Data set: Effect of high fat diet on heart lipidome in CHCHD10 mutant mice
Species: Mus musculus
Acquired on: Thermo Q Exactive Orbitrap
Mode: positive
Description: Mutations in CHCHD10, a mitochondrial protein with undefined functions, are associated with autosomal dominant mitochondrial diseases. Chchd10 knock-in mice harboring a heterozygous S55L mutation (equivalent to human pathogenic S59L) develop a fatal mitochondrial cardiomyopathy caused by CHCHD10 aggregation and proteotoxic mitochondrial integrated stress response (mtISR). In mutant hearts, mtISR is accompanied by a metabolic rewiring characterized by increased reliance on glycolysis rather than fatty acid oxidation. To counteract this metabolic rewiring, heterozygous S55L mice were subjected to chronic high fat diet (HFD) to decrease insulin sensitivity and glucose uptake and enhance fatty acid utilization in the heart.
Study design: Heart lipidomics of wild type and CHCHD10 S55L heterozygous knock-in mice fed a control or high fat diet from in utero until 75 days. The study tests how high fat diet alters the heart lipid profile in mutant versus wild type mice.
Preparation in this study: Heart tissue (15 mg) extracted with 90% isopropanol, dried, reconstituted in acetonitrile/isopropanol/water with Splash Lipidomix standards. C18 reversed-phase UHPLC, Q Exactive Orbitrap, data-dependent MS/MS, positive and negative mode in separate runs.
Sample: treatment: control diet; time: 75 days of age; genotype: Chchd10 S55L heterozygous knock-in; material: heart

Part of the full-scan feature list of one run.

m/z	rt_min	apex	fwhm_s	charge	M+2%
993.9533	27.42	2.0e5	7	1	-
651.8670	27.42	1.9e5	7	-	-
430.9140	27.44	7.8e5	9	1	-
362.9264	27.44	5.6e5	10	-	-
702.8643	27.44	4.9e5	7	1	-
566.8894	27.44	4.6e5	7	-	-
770.8520	27.44	3.5e5	7	-	-
497.4799	27.44	3.4e5	10	2	-
838.8394	27.44	3.2e5	7	-	-
395.4109	27.44	3.1e5	10	1	-
331.9888	27.44	2.9e5	9	3	-
569.3645	27.44	1.9e5	9	1	-
906.8267	27.44	1.9e5	5	-	-
608.8771	27.46	3.3e5	7	-	-
446.8878	27.46	1.9e5	7	-	-
409.2714	27.48	3.0e5	10	1	-
540.8901	27.48	2.5e5	9	-	-
813.6847	27.50	1.4e6	4	1	-
787.6661	27.50	1.2e6	4	1	-
815.6957	27.50	9.3e5	4	1	-
824.5518	27.50	6.4e5	4	1	-
801.6826	27.50	5.3e5	4	1	-
1164.8844	27.50	2.6e5	14	-	-
808.5821	27.52	3.7e6	5	1	-
836.6130	27.52	3.5e6	5	1	-
744.5533	27.52	3.2e6	5	1	-
768.5531	27.52	3.1e6	5	1	21
792.5523	27.52	2.8e6	5	1	-
772.5837	27.52	1.6e6	6	1	-
816.5739	27.52	1.6e6	6	-	-
748.5260	27.52	1.3e6	6	1	-
766.5364	27.52	1.2e6	6	1	-
800.5781	27.52	1.2e6	6	-	-
802.5933	27.52	1.2e6	5	-	-
742.5368	27.52	1.1e6	5	1	-
876.7994	27.52	1.1e6	5	1	19
716.5218	27.52	9.9e5	6	1	-
800.6151	27.52	9.8e5	6	1	-
833.5844	27.52	9.6e5	5	-	-
753.6127	27.52	9.3e5	4	1	-
900.8000	27.52	7.9e5	5	1	-
832.5833	27.52	7.9e5	6	-	-
718.5370	27.52	7.8e5	6	-	-
599.5031	27.52	7.8e5	6	1	-
792.5882	27.52	7.7e5	4	1	-
874.7843	27.52	7.5e5	5	1	-
902.8140	27.52	7.3e5	5	1	-
663.4533	27.52	7.3e5	5	-	-
759.6351	27.52	7.1e5	5	1	-
812.6543	27.52	7.0e5	5	-	-
780.5512	27.52	6.7e5	7	1	-
774.5959	27.52	6.6e5	5	-	-
565.5661	27.52	6.5e5	6	1	-
796.5809	27.52	6.5e5	6	1	-
829.7965	27.52	6.4e5	5	1	-
766.5734	27.52	6.1e5	6	1	-
752.5577	27.52	5.5e5	6	-	-
740.5213	27.52	5.1e5	4	1	-
768.5881	27.52	5.1e5	4	-	-
840.5733	27.52	5.0e5	5	-	-
601.5191	27.52	5.0e5	6	1	-
811.6665	27.52	5.0e5	6	-	-
744.5887	27.52	4.9e5	6	-	-
603.5340	27.52	4.8e5	5	1	-
848.7678	27.52	4.6e5	5	1	-
537.5352	27.52	4.3e5	7	-	-
785.6510	27.52	4.3e5	6	-	-
850.7843	27.52	4.1e5	5	1	-
776.7580	27.52	3.8e5	9	-	-
838.5576	27.52	3.7e5	5	1	-
1164.6341	27.52	3.6e5	11	2	-
638.5713	27.52	3.5e5	5	1	-
935.3060	27.52	3.4e5	6	-	-
931.7081	27.52	3.4e5	11	1	-
610.5399	27.52	3.3e5	5	-	-
629.5497	27.52	3.1e5	4	-	-
577.5186	27.52	3.1e5	5	1	-
798.5369	27.52	3.1e5	9	-	-
776.5563	27.52	3.0e5	4	-	-
779.4239	27.52	3.0e5	9	-	-
604.6019	27.52	2.9e5	4	-	-
932.5104	27.52	2.7e5	10	-	-
575.5026	27.52	2.5e5	6	-	-
897.7299	27.52	2.5e5	6	1	26
790.5650	27.52	2.4e5	5	-	-
636.5558	27.52	2.4e5	5	-	-
777.0920	27.52	2.4e5	6	-	-
531.5469	27.52	2.4e5	4	-	-
617.5113	27.52	2.4e5	6	-	-
928.8291	27.52	2.2e5	4	-	-
923.7432	27.52	2.2e5	7	1	-
1118.7498	27.52	2.2e5	5	1	53
776.5901	27.52	2.2e5	10	3	-
921.7285	27.52	2.2e5	5	1	-
895.7142	27.52	2.1e5	6	1	-
680.4791	27.52	2.1e5	5	-	-
1121.3183	27.52	2.0e5	7	-	-
1121.6039	27.52	2.0e5	6	-	-
898.7830	27.52	2.0e5	6	-	-
594.5814	27.52	2.0e5	4	-	-
524.3712	27.52	1.9e5	12	-	-
288.9218	27.52	1.9e5	11	-	-
659.5003	27.52	1.9e5	6	-	-
806.5685	27.54	2.9e6	5	1	-
703.5744	27.54	9.1e5	5	-	-
756.5516	27.54	5.5e5	5	1	-
904.5901	27.54	5.4e5	5	-	-
732.5533	27.54	5.3e5	5	1	-
932.1094	27.54	4.3e5	12	-	-
931.9086	27.54	4.2e5	12	-	-
764.5213	27.54	4.2e5	5	1	-
627.5346	27.54	3.7e5	7	1	-
932.3096	27.54	3.2e5	11	-	-
738.6461	27.54	3.1e5	4	-	-
1168.6325	27.54	2.7e5	12	1	-
935.1081	27.54	2.6e5	12	-	-
934.9078	27.54	2.3e5	12	1	-
779.2575	27.54	2.3e5	7	2	-
790.5347	27.54	2.3e5	5	-	-
935.7094	27.54	2.0e5	6	-	-
1164.3840	27.56	2.2e5	12	-	-
